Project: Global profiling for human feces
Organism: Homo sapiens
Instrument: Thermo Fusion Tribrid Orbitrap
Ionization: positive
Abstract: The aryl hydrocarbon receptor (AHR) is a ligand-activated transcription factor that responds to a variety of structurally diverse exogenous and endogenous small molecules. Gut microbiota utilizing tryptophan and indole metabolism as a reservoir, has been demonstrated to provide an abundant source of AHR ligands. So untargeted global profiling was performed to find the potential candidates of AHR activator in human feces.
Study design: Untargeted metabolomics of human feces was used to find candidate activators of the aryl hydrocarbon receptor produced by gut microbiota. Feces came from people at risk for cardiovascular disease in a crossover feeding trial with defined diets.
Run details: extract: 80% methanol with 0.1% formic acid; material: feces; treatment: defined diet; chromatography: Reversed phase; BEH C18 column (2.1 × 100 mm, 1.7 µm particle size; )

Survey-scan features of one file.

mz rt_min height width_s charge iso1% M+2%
456.772 7.51 6.3e6 5 2 41 -
465.286 7.51 5.8e6 4 2 44 -
448.259 7.51 2.8e6 5 2 42 -
164.071 7.53 3.0e6 6 1 9 -
495.806 7.55 1.6e7 5 2 49 -
504.320 7.55 1.3e7 5 2 48 -
487.293 7.55 9.3e6 5 2 47 -
100.076 7.55 9.3e6 25 - - -
319.165 7.55 5.1e6 6 1 18 -
473.793 7.59 3.5e6 5 2 44 -
482.307 7.59 2.9e6 5 2 47 -
237.185 7.62 4.9e6 6 1 17 -
436.775 7.64 6.9e6 4 2 40 -
445.288 7.64 6.9e6 4 2 41 -
307.165 7.64 5.0e6 6 1 17 -
428.262 7.64 2.9e6 5 2 38 -
517.819 7.68 1.1e7 6 2 51 -
526.333 7.68 1.0e7 6 2 50 -
509.306 7.68 6.6e6 6 2 50 -
478.785 7.68 3.7e6 6 2 51 -
470.265 7.72 5.5e6 7 1 26 4
495.806 7.74 2.4e6 5 2 45 -
628.383 7.78 2.4e6 7 2 55 -
467.301 7.80 2.7e6 6 2 48 -
458.788 7.80 2.5e6 6 2 47 -
548.346 7.82 8.6e6 5 2 51 -
539.833 7.82 7.5e6 5 2 53 -
531.319 7.82 4.2e6 5 2 56 -
509.312 7.82 3.4e6 5 2 52 -
500.799 7.82 2.9e6 5 2 48 -
319.165 7.84 3.3e6 5 1 18 -
100.076 7.86 9.9e6 13 - - -
517.820 7.88 2.3e6 5 2 44 -
570.359 7.94 4.8e6 5 2 54 -
561.846 7.94 4.2e6 5 2 50 -
489.314 7.94 2.4e6 4 2 48 -
321.181 7.98 3.5e7 6 1 19 1
100.076 7.98 9.2e6 16 - - -
303.170 7.98 3.4e6 6 1 17 -
592.372 8.06 2.3e6 5 2 62 -
100.076 8.16 7.7e6 5 - - -
593.333 8.18 4.3e6 5 1 34 -
472.244 8.18 2.7e6 5 1 25 -
445.258 8.20 5.9e6 5 1 28 4
595.349 8.28 3.3e7 12 1 36 -
321.181 8.28 3.3e6 7 1 18 -
486.959 8.30 3.2e6 7 3 76 -
492.634 8.30 2.5e6 7 3 70 -
481.280 8.34 7.8e6 7 1 23 5
100.076 8.38 7.8e6 5 - - -
254.139 8.40 1.0e7 5 1 14 -
219.102 8.40 4.0e6 6 1 13 -
501.634 8.40 3.1e6 9 3 73 -
191.107 8.40 2.7e6 6 1 12 -
495.959 8.40 2.4e6 7 3 80 -
507.310 8.40 2.3e6 9 3 78 -
100.076 8.42 8.6e6 15 - - -
447.274 8.42 2.4e6 6 - - -
474.260 8.47 2.8e6 5 1 25 -
516.310 8.51 2.8e6 9 3 83 -
521.985 8.51 2.8e6 7 3 76 -
527.661 8.51 2.4e6 7 3 77 -
510.634 8.51 2.3e6 9 3 77 -
530.985 8.57 2.6e6 8 3 85 -
467.300 8.57 2.5e6 6 1 28 3
542.336 8.57 2.4e6 10 3 77 -
536.661 8.57 2.3e6 10 3 78 -
100.076 8.65 8.7e6 13 - - -
557.012 8.67 2.8e6 7 3 91 -
545.661 8.67 2.7e6 7 3 78 -
551.336 8.67 2.6e6 7 3 83 -
100.076 8.71 8.5e6 7 - - -
100.076 8.90 8.5e6 14 - - -
100.076 9.05 7.9e6 4 - - -
100.076 9.11 8.5e6 8 - - -
100.076 9.15 8.2e6 5 - - -
118.086 9.15 3.5e6 19 - - -
100.076 9.17 7.9e6 6 - - -
100.076 9.25 8.3e6 12 - - -
278.175 9.25 7.5e6 6 1 16 1
307.202 9.29 2.5e6 6 1 18 -
100.076 9.36 8.1e6 5 - - -
118.087 9.36 3.5e6 6 - - -
124.040 9.36 2.8e6 6 - - -
118.087 9.38 3.2e6 5 - - -
118.086 9.44 3.5e6 8 - - -
100.076 9.50 8.3e6 5 - - -
100.076 9.54 7.9e6 4 - - -
124.040 9.54 2.9e6 6 - - -
118.087 9.61 3.4e6 12 - - -
100.076 9.67 8.1e6 14 - - -
100.076 9.78 7.3e6 6 - - -
100.076 9.88 8.1e6 8 - - -
118.086 9.90 3.6e6 21 - - -
124.040 9.92 3.0e6 21 - - -
100.076 9.96 7.8e6 6 - - -
124.039 9.98 2.8e6 6 - - -
100.076 9.99 7.8e6 5 - - -
118.086 10.05 3.4e6 9 - - -
124.040 10.09 2.6e6 12 - - -
